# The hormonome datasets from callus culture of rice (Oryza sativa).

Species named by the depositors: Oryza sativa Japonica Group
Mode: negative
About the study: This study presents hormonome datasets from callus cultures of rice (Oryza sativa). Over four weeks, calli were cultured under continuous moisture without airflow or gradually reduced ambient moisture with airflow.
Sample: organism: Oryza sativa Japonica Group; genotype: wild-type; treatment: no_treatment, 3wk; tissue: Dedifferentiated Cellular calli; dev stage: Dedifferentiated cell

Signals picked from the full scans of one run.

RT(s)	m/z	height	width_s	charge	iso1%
404	291.063	3.0e4	5	-	-
405	289.087	3.2e4	5	-	-
407	291.182	1.3e5	5	-	-
408	289.157	4.6e3	4	-	-
409	291.008	8.0e2	3	-	-
410	291.117	3.7e3	5	-	-
412	289.113	4.2e5	5	-	-
412	291.096	5.8e5	4	-	-
414	289.084	1.3e6	4	-	-
416	291.055	1.3e5	4	-	-
416	289.105	4.2e4	4	-	-
416	289.039	6.2e3	5	-	-
418	291.012	2.7e3	4	-	-
418	291.159	2.4e3	8	-	-
420	289.140	4.8e3	7	-	-
422	291.181	1.8e5	4	-	-
422	289.076	4.3e5	6	-	-
425	289.040	2.9e3	2	-	-
425	291.055	2.8e5	5	-	-
428	291.099	7.4e4	6	-	-
430	291.091	5.9e5	6	-	-
430	289.130	4.6e5	10	-	-
431	291.108	8.0e4	17	-	-
431	289.084	4.7e5	5	-	-
433	289.179	2.7e4	8	-	-
433	289.051	5.0e3	6	-	-
433	291.145	2.9e5	5	-	-
435	289.166	3.9e6	9	-	-
436	291.171	6.4e4	9	-	-
437	291.099	8.8e4	5	-	-
437	289.062	1.8e4	25	-	-
440	289.048	1.4e3	2	-	-
442	289.094	8.2e4	6	-	-
445	291.128	1.5e4	8	-	-
447	291.091	3.5e5	6	-	-
447	291.136	2.1e5	5	-	-
448	289.130	3.3e6	7	-	-
449	291.145	8.0e5	4	-	-
451	140.986	2.3e4	2	-	-
454	141.092	1.4e4	10	-	-
454	136.999	1.2e3	23	-	-
455	141.050	5.2e3	3	-	-
457	141.019	1.9e4	29	-	-
459	137.036	2.9e3	14	-	-
459	136.992	8.0e3	10	-	-
460	137.020	6.0e3	5	-	-
460	141.017	2.6e4	29	-	-
461	141.031	3.9e3	26	-	-
461	137.100	1.7e3	5	-	-
463	137.072	5.9e2	5	-	-
463	140.994	1.1e3	4	-	-
466	140.986	2.8e4	15	-	-
469	137.025	1.5e5	19	-	-
470	141.075	7.8e3	6	-	-
471	137.004	1.2e3	13	-	-
471	140.986	2.9e4	15	-	-
471	137.030	7.9e2	3	-	-
472	141.050	2.2e4	6	-	-
474	137.036	2.9e3	47	-	-
474	137.044	1.2e3	12	-	-
475	141.002	4.6e2	2	-	-
476	137.072	4.5e2	3	-	-
476	141.056	9.9e4	9	-	-
477	136.992	3.1e3	6	-	-
477	136.999	9.4e2	5	-	-
477	136.974	1.3e3	5	-	-
479	141.044	4.5e3	3	-	-
479	141.039	1.4e3	5	-	-
479	141.066	1.2e3	6	-	-
479	141.044	4.3e3	3	-	-
479	141.002	7.4e2	3	-	-
481	141.050	8.4e5	6	-	-
481	137.061	9.9e3	6	-	-
483	136.991	2.1e3	2	-	-
483	136.999	8.0e2	5	-	-
485	136.991	2.3e3	7	-	-
487	137.019	1.2e3	3	-	-
491	141.002	1.1e3	3	-	-
492	137.097	2.4e3	6	-	-
494	141.092	1.7e4	14	-	-
496	141.038	2.3e3	5	-	-
496	141.050	1.6e4	2	-	-
497	137.097	5.2e3	5	-	-
498	141.020	2.1e4	42	-	-
500	141.044	9.8e2	3	-	-
504	137.004	7.1e2	2	-	-
505	137.044	1.1e3	15	-	-
506	136.992	5.5e3	8	-	-
506	141.031	3.7e3	26	-	-
507	137.052	9.2e2	5	-	-
508	137.049	1.1e3	5	-	-
511	140.994	6.9e2	6	-	-
513	137.097	4.0e3	6	-	-
513	141.002	1.3e3	11	-	-
514	136.992	3.1e3	8	-	-
515	141.050	5.9e3	10	-	-
515	137.036	2.9e3	4	-	-
516	141.056	1.3e4	11	-	-
516	137.061	3.7e3	10	-	-
517	141.038	1.0e4	5	-	-
